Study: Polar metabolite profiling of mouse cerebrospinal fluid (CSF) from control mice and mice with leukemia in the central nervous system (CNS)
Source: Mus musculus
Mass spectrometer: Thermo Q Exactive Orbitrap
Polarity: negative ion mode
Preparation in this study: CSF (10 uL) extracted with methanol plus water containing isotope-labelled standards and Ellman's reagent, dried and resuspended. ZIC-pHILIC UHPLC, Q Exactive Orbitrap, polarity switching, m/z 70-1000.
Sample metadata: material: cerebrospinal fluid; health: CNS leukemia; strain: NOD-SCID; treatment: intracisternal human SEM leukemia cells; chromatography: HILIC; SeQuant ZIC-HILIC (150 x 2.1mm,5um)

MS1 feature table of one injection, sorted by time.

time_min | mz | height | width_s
10.53 | 154.051 | 8.1e5 | 24
10.53 | 534.970 | 8.0e5 | 10
10.53 | 260.041 | 7.7e5 | 6
10.53 | 247.031 | 7.5e5 | 10
10.53 | 128.980 | 6.3e5 | 14
10.53 | 437.006 | 5.4e5 | 8
10.53 | 251.052 | 4.4e5 | 5
10.53 | 168.030 | 4.4e5 | 22
10.53 | 162.969 | 4.2e5 | 6
10.56 | 110.025 | 5.1e6 | 41
10.56 | 109.041 | 2.4e6 | 140
10.56 | 102.028 | 1.7e6 | 21
10.56 | 129.015 | 1.6e6 | 5
10.56 | 185.004 | 1.4e6 | 19
10.56 | 184.062 | 9.5e5 | 22
10.56 | 164.996 | 7.2e5 | 16
10.56 | 166.051 | 6.9e5 | 24
10.56 | 193.062 | 6.7e5 | 22
10.56 | 112.040 | 6.4e5 | 13
10.56 | 315.036 | 6.1e5 | 25
10.56 | 118.023 | 5.6e5 | 18
10.56 | 179.046 | 5.3e5 | 19
10.56 | 194.046 | 5.0e5 | 35
10.56 | 528.085 | 4.1e5 | 5
10.58 | 325.078 | 3.4e6 | 12
10.58 | 302.052 | 2.2e6 | 23
10.58 | 257.030 | 1.8e6 | 15
10.58 | 233.011 | 1.6e6 | 13
10.58 | 456.993 | 1.5e6 | 12
10.58 | 142.981 | 1.3e6 | 46
10.58 | 378.037 | 1.3e6 | 16
10.58 | 128.007 | 1.2e6 | 22
10.58 | 182.046 | 1.1e6 | 17
10.58 | 163.032 | 1.0e6 | 8
10.58 | 380.037 | 8.5e5 | 11
10.58 | 174.077 | 6.4e5 | 8
10.58 | 144.997 | 5.2e5 | 29
10.58 | 350.042 | 5.2e5 | 8
10.58 | 160.937 | 5.2e5 | 6
10.58 | 223.025 | 4.9e5 | 12
10.58 | 198.041 | 4.4e5 | 11
10.58 | 454.997 | 4.3e5 | 11
10.58 | 419.084 | 4.1e5 | 6
10.61 | 436.976 | 1.3e6 | 14
10.61 | 166.015 | 7.4e5 | 13
10.61 | 137.035 | 6.9e5 | 8
10.61 | 75.011 | 4.9e5 | 6
10.61 | 115.040 | 4.3e5 | 25
10.63 | 140.012 | 2.4e6 | 11
10.63 | 228.052 | 2.4e6 | 16
10.63 | 205.036 | 8.5e5 | 14
10.63 | 197.996 | 7.3e5 | 14
10.63 | 444.060 | 6.7e5 | 9
10.63 | 303.055 | 4.5e5 | 8
10.63 | 130.051 | 4.3e5 | 11
10.63 | 391.100 | 4.2e5 | 13
10.66 | 184.025 | 1.7e6 | 13
10.66 | 164.035 | 6.2e5 | 19
10.66 | 371.026 | 5.1e5 | 8
10.66 | 393.039 | 4.7e5 | 8
10.66 | 241.036 | 4.5e5 | 11
10.66 | 158.046 | 4.2e5 | 8
10.66 | 307.031 | 4.1e5 | 11
10.66 | 243.062 | 4.1e5 | 5
10.68 | 426.983 | 1.3e6 | 6
10.69 | 387.043 | 1.9e6 | 8
10.69 | 410.988 | 1.2e6 | 10
10.69 | 365.017 | 1.2e6 | 19
10.69 | 242.031 | 1.1e6 | 13
10.69 | 232.046 | 8.6e5 | 13
10.69 | 203.001 | 8.0e5 | 19
10.69 | 251.041 | 7.9e5 | 11
10.69 | 408.972 | 6.3e5 | 11
10.69 | 312.094 | 5.7e5 | 8
10.69 | 370.035 | 4.5e5 | 8
10.71 | 103.004 | 4.5e6 | 13
10.71 | 385.027 | 3.6e6 | 11
10.71 | 369.032 | 3.1e6 | 10
10.71 | 396.972 | 3.0e6 | 16
10.71 | 307.067 | 2.6e6 | 11
10.71 | 337.041 | 1.5e6 | 8
10.71 | 172.025 | 1.2e6 | 24
10.71 | 105.014 | 8.9e5 | 6
10.71 | 131.015 | 6.0e5 | 10
10.71 | 264.073 | 5.9e5 | 28
10.71 | 280.978 | 5.1e5 | 13
10.71 | 433.044 | 4.7e5 | 19
10.73 | 474.949 | 4.2e5 | 10
10.74 | 105.016 | 2.1e6 | 8
10.74 | 356.020 | 9.0e5 | 14
10.74 | 105.048 | 8.6e5 | 11
10.74 | 218.035 | 7.3e5 | 14
10.77 | 556.974 | 6.4e5 | 8
10.77 | 274.981 | 6.0e5 | 9
10.79 | 129.039 | 1.0e6 | 24
10.79 | 90.752 | 5.6e5 | 16
10.79 | 362.029 | 4.6e5 | 13
10.79 | 437.038 | 4.4e5 | 16
10.79 | 322.078 | 4.4e5 | 17
10.81 | 247.027 | 2.5e6 | 15
10.81 | 333.060 | 5.2e5 | 11
10.82 | 193.035 | 4.8e6 | 27
10.82 | 364.992 | 3.9e6 | 3
10.82 | 351.038 | 3.7e6 | 3
10.82 | 348.027 | 3.6e6 | 14
10.82 | 219.032 | 3.5e6 | 16
10.82 | 572.978 | 3.3e6 | 3
10.82 | 407.084 | 2.5e6 | 23
10.82 | 198.986 | 2.0e6 | 13
10.82 | 381.049 | 2.0e6 | 3
10.82 | 318.016 | 1.8e6 | 10
10.82 | 320.031 | 1.7e6 | 5
10.82 | 376.999 | 1.6e6 | 8
10.82 | 228.997 | 1.5e6 | 3
10.82 | 290.020 | 1.5e6 | 13
10.82 | 391.033 | 1.4e6 | 4
10.82 | 276.073 | 1.3e6 | 3
10.82 | 407.009 | 1.3e6 | 3
10.82 | 86.025 | 1.2e6 | 21
10.82 | 333.028 | 1.2e6 | 4
10.82 | 275.013 | 1.2e6 | 3
10.82 | 305.033 | 1.1e6 | 4
10.82 | 426.938 | 1.0e6 | 4
10.82 | 210.041 | 1.0e6 | 5
10.82 | 255.015 | 9.9e5 | 20
10.82 | 289.029 | 9.8e5 | 24
10.82 | 492.942 | 8.9e5 | 4
10.82 | 294.083 | 8.5e5 | 4
10.82 | 276.988 | 8.5e5 | 4
10.82 | 246.030 | 8.2e5 | 10
10.82 | 350.043 | 8.0e5 | 4
10.82 | 259.046 | 7.5e5 | 12
10.82 | 297.883 | 7.1e5 | 3
10.82 | 350.976 | 6.6e5 | 4
10.82 | 166.054 | 6.5e5 | 29
10.82 | 380.052 | 6.4e5 | 3
10.82 | 338.074 | 5.8e5 | 6
10.82 | 365.054 | 5.8e5 | 8
10.82 | 479.049 | 5.2e5 | 9
10.82 | 221.031 | 5.2e5 | 11
10.82 | 170.046 | 5.2e5 | 25
10.82 | 160.938 | 4.6e5 | 11
10.82 | 260.992 | 4.5e5 | 5
10.82 | 164.035 | 4.3e5 | 13
10.82 | 212.057 | 4.3e5 | 6
10.85 | 237.025 | 3.3e6 | 11
10.85 | 107.024 | 3.1e6 | 22
10.85 | 187.025 | 1.7e6 | 19
10.85 | 363.021 | 1.6e6 | 10
10.85 | 362.978 | 1.2e6 | 16
10.85 | 78.959 | 9.2e5 | 16
10.85 | 345.058 | 9.1e5 | 13
10.85 | 105.048 | 8.4e5 | 14
10.85 | 320.015 | 7.7e5 | 10
10.85 | 522.976 | 7.6e5 | 17
10.85 | 139.051 | 6.3e5 | 14
10.85 | 334.019 | 5.4e5 | 6
10.85 | 476.939 | 5.2e5 | 8
10.85 | 286.920 | 5.2e5 | 11
10.85 | 378.962 | 4.9e5 | 10
10.85 | 110.991 | 4.7e5 | 8
10.85 | 362.025 | 4.1e5 | 10
10.85 | 108.045 | 4.0e5 | 6
10.87 | 421.043 | 2.0e6 | 11
10.87 | 273.073 | 7.1e5 | 11
10.87 | 414.052 | 1.5e6 | 11
10.87 | 177.031 | 6.0e5 | 8
10.87 | 454.066 | 4.7e5 | 6
10.87 | 147.056 | 4.2e5 | 11
10.89 | 572.978 | 9.9e5 | 3
10.89 | 507.044 | 5.4e5 | 12
10.90 | 236.041 | 3.9e6 | 11
10.90 | 180.060 | 1.5e6 | 14
10.90 | 233.030 | 9.2e5 | 13
10.90 | 197.977 | 8.1e5 | 14
10.90 | 458.903 | 7.2e5 | 24
10.90 | 378.048 | 7.1e5 | 8
10.90 | 231.015 | 5.4e5 | 13
10.90 | 131.016 | 5.4e5 | 10
10.90 | 319.031 | 5.4e5 | 12
10.90 | 142.051 | 4.8e5 | 8
10.90 | 329.052 | 4.4e5 | 8
10.93 | 134.046 | 3.2e6 | 13
10.93 | 392.028 | 2.8e6 | 6
10.93 | 161.046 | 1.6e6 | 18
10.93 | 201.041 | 6.6e5 | 21
10.93 | 243.015 | 6.4e5 | 12
10.93 | 169.014 | 5.8e5 | 27
10.93 | 497.060 | 5.8e5 | 7
10.93 | 181.062 | 4.8e5 | 11
10.93 | 219.176 | 4.0e5 | 22
10.93 | 278.052 | 4.0e5 | 13
10.95 | 393.068 | 1.4e6 | 17
10.95 | 453.034 | 1.4e6 | 13
10.95 | 451.054 | 8.7e5 | 13
10.95 | 452.050 | 2.9e6 | 10
10.95 | 321.047 | 2.1e6 | 16
10.95 | 206.031 | 2.1e6 | 11
10.95 | 385.042 | 1.6e6 | 21
10.95 | 198.004 | 1.2e6 | 14
10.95 | 74.025 | 9.4e5 | 13
10.95 | 149.009 | 9.2e5 | 10
10.95 | 162.041 | 8.9e5 | 10
10.95 | 146.010 | 8.4e5 | 8
10.95 | 215.033 | 6.6e5 | 11
10.95 | 219.051 | 5.5e5 | 10
10.95 | 156.030 | 4.6e5 | 14
10.95 | 272.041 | 4.3e5 | 8
10.98 | 407.028 | 3.1e6 | 16
10.98 | 361.090 | 2.5e6 | 10
10.98 | 277.038 | 1.2e6 | 8
10.98 | 249.042 | 9.5e5 | 9
10.98 | 146.994 | 7.8e5 | 8
10.98 | 95.980 | 6.2e5 | 35
10.98 | 504.960 | 5.5e5 | 8
10.98 | 244.046 | 5.4e5 | 8
10.98 | 128.007 | 4.7e5 | 18
11.00 | 426.982 | 1.7e6 | 11
11.01 | 406.032 | 1.3e6 | 9
11.01 | 257.982 | 6.2e5 | 3
11.01 | 295.010 | 4.4e5 | 8
11.03 | 380.037 | 1.6e6 | 32
11.03 | 616.996 | 9.0e5 | 11
11.03 | 465.089 | 8.1e5 | 4
11.03 | 357.047 | 4.7e5 | 9
11.03 | 417.068 | 4.6e5 | 11
11.03 | 200.986 | 4.3e5 | 6
11.06 | 261.025 | 2.4e6 | 8
11.06 | 439.986 | 7.7e5 | 11
11.06 | 135.012 | 7.0e5 | 6
11.06 | 422.976 | 6.5e5 | 21
11.06 | 362.084 | 5.9e5 | 25
11.06 | 308.051 | 5.7e5 | 8
11.06 | 381.038 | 4.3e5 | 11
11.08 | 423.000 | 1.3e6 | 29
11.08 | 423.061 | 1.2e6 | 27
11.09 | 438.983 | 4.6e6 | 13
11.09 | 423.053 | 3.4e6 | 30
11.09 | 423.047 | 2.9e6 | 29
11.09 | 416.041 | 2.8e6 | 10
11.09 | 426.030 | 2.6e6 | 19
11.09 | 135.038 | 2.1e6 | 11
11.09 | 229.035 | 1.1e6 | 21
11.09 | 437.006 | 1.1e6 | 12
11.09 | 295.067 | 1.0e6 | 11
11.09 | 438.023 | 8.4e5 | 12
11.09 | 105.758 | 7.5e5 | 30
11.09 | 215.020 | 7.1e5 | 24
11.09 | 423.070 | 6.5e5 | 16
11.09 | 240.015 | 4.7e5 | 8
11.09 | 560.142 | 4.1e5 | 5
11.11 | 437.019 | 5.2e6 | 26
11.11 | 279.053 | 2.5e6 | 31
11.11 | 207.005 | 2.0e6 | 19
11.11 | 72.993 | 1.6e6 | 14
11.11 | 274.029 | 1.6e6 | 18
11.11 | 105.023 | 9.9e5 | 6
11.11 | 206.935 | 7.6e5 | 6
11.11 | 229.959 | 7.2e5 | 12
11.11 | 228.984 | 7.1e5 | 13
11.11 | 338.073 | 5.6e5 | 14
11.11 | 497.060 | 5.0e5 | 5
11.11 | 86.001 | 4.8e5 | 6
11.11 | 365.022 | 4.7e5 | 3
11.11 | 386.046 | 4.5e5 | 3
11.11 | 389.073 | 4.2e5 | 5
11.13 | 647.007 | 3.9e6 | 11
11.13 | 307.048 | 2.9e6 | 27
11.13 | 534.970 | 2.1e6 | 18
11.13 | 527.070 | 9.0e5 | 13
11.13 | 417.042 | 7.6e5 | 13
11.13 | 306.053 | 5.4e5 | 17
11.14 | 197.009 | 2.0e6 | 21
11.14 | 135.022 | 1.7e6 | 19
11.14 | 363.069 | 1.6e6 | 22
11.14 | 281.052 | 1.5e6 | 16
11.14 | 89.006 | 1.1e6 | 17
11.14 | 135.012 | 1.1e6 | 8
11.14 | 135.019 | 1.1e6 | 19
11.14 | 279.036 | 8.7e5 | 14
11.14 | 306.083 | 6.5e5 | 5
11.14 | 427.031 | 4.8e5 | 8
11.14 | 118.023 | 4.4e5 | 21
11.17 | 171.030 | 1.8e6 | 25
11.17 | 135.049 | 8.1e5 | 13
11.17 | 142.051 | 5.0e5 | 13
11.17 | 422.791 | 5.0e5 | 18
11.19 | 104.035 | 2.9e6 | 14
11.19 | 164.057 | 2.1e6 | 16
11.19 | 266.052 | 4.1e5 | 11
11.22 | 135.071 | 2.1e6 | 19
11.22 | 255.015 | 9.9e5 | 15
11.22 | 422.056 | 8.6e5 | 12
11.22 | 337.048 | 7.5e5 | 4
11.22 | 208.047 | 6.0e5 | 6
11.22 | 278.057 | 5.5e5 | 14
11.22 | 253.036 | 5.3e5 | 11
11.22 | 401.037 | 5.0e5 | 10
11.22 | 394.044 | 5.0e5 | 5
11.24 | 422.985 | 8.2e5 | 30
11.25 | 176.020 | 3.0e6 | 13
11.25 | 315.036 | 1.2e6 | 12
11.25 | 325.021 | 6.9e5 | 11
11.25 | 132.030 | 6.2e5 | 8
11.25 | 265.057 | 5.9e5 | 13
11.25 | 74.025 | 5.7e5 | 49
11.25 | 423.257 | 5.7e5 | 24
11.25 | 192.052 | 4.2e5 | 6
11.27 | 99.009 | 4.3e6 | 156
11.27 | 310.989 | 7.9e5 | 7
11.27 | 392.028 | 4.6e5 | 10
11.27 | 177.031 | 4.3e5 | 16
11.30 | 350.074 | 6.7e5 | 8
11.30 | 332.063 | 6.6e5 | 21
11.30 | 88.040 | 6.3e5 | 135
11.30 | 271.046 | 4.9e5 | 14
11.30 | 333.047 | 4.9e5 | 21
11.32 | 135.025 | 3.8e6 | 5
11.32 | 309.047 | 3.7e6 | 16
11.32 | 261.949 | 1.6e6 | 16
11.32 | 464.037 | 4.7e5 | 12
11.32 | 250.029 | 4.5e5 | 5
11.35 | 335.073 | 4.7e6 | 13
11.35 | 135.036 | 4.2e6 | 18
11.35 | 249.025 | 3.5e6 | 12
11.35 | 543.095 | 8.0e5 | 12
11.35 | 291.084 | 7.9e5 | 15
11.35 | 422.057 | 6.7e5 | 6
11.35 | 86.025 | 6.1e5 | 13
11.35 | 207.026 | 6.0e5 | 6
11.35 | 156.030 | 5.5e5 | 14
11.35 | 483.043 | 5.3e5 | 15
11.35 | 237.125 | 5.1e5 | 4
11.35 | 246.043 | 4.4e5 | 8
11.38 | 118.999 | 2.9e6 | 6
11.38 | 135.038 | 1.8e6 | 18
11.38 | 197.977 | 7.6e5 | 10
11.38 | 303.084 | 5.1e5 | 9
11.40 | 257.982 | 5.0e6 | 3
11.40 | 228.997 | 5.0e6 | 4
11.40 | 135.025 | 4.3e6 | 11
11.40 | 378.037 | 3.7e6 | 32
11.40 | 157.012 | 2.9e6 | 10
11.40 | 321.027 | 2.8e6 | 5
11.40 | 135.026 | 2.7e6 | 8
11.40 | 364.991 | 2.6e6 | 4
11.40 | 602.988 | 2.3e6 | 4
11.40 | 362.993 | 2.2e6 | 3
11.40 | 381.049 | 2.1e6 | 3
11.40 | 182.010 | 1.9e6 | 24
11.40 | 317.015 | 1.9e6 | 13
11.40 | 267.036 | 1.8e6 | 13
11.40 | 350.042 | 1.6e6 | 24
11.40 | 221.030 | 1.5e6 | 15
11.40 | 465.034 | 1.5e6 | 12
11.40 | 275.013 | 1.4e6 | 5
11.40 | 349.023 | 1.3e6 | 3
11.40 | 259.985 | 1.1e6 | 3
11.40 | 459.001 | 1.1e6 | 6
11.40 | 320.031 | 8.3e5 | 4
11.40 | 426.937 | 7.7e5 | 4
11.40 | 154.995 | 7.0e5 | 6
11.40 | 337.048 | 6.7e5 | 15
11.40 | 193.036 | 6.6e5 | 13
11.40 | 338.967 | 6.4e5 | 10
11.40 | 276.988 | 6.0e5 | 3
11.40 | 295.885 | 5.8e5 | 10
11.40 | 408.031 | 5.3e5 | 10
11.40 | 182.046 | 5.3e5 | 18
11.40 | 407.008 | 4.9e5 | 3
11.40 | 416.946 | 4.9e5 | 4
11.40 | 467.047 | 4.9e5 | 9
11.40 | 125.036 | 4.2e5 | 34
11.40 | 329.052 | 4.2e5 | 8
11.40 | 365.035 | 4.1e5 | 7
11.40 | 422.793 | 4.0e5 | 9
11.43 | 375.058 | 9.4e5 | 16
11.43 | 259.023 | 8.1e5 | 11
11.43 | 201.052 | 6.3e5 | 10
11.43 | 227.021 | 5.0e5 | 10
11.43 | 177.041 | 4.3e5 | 22
11.43 | 255.233 | 4.3e5 | 8
11.46 | 245.031 | 9.3e5 | 14
11.46 | 184.986 | 6.3e5 | 8
11.46 | 205.036 | 5.5e5 | 8
11.46 | 220.083 | 4.2e5 | 9
11.48 | 341.073 | 3.5e6 | 12
11.48 | 100.040 | 4.2e6 | 75
11.48 | 127.004 | 3.4e6 | 6
11.48 | 423.078 | 9.8e5 | 22
11.48 | 197.996 | 8.9e5 | 10
11.48 | 360.058 | 7.2e5 | 13
11.48 | 100.986 | 6.1e5 | 11
11.48 | 239.004 | 6.0e5 | 24
11.48 | 154.996 | 6.0e5 | 8
11.48 | 261.966 | 5.6e5 | 15
11.48 | 357.047 | 5.3e5 | 16
11.48 | 135.986 | 4.3e5 | 32
11.48 | 291.053 | 4.2e5 | 14
11.51 | 422.039 | 2.5e6 | 16
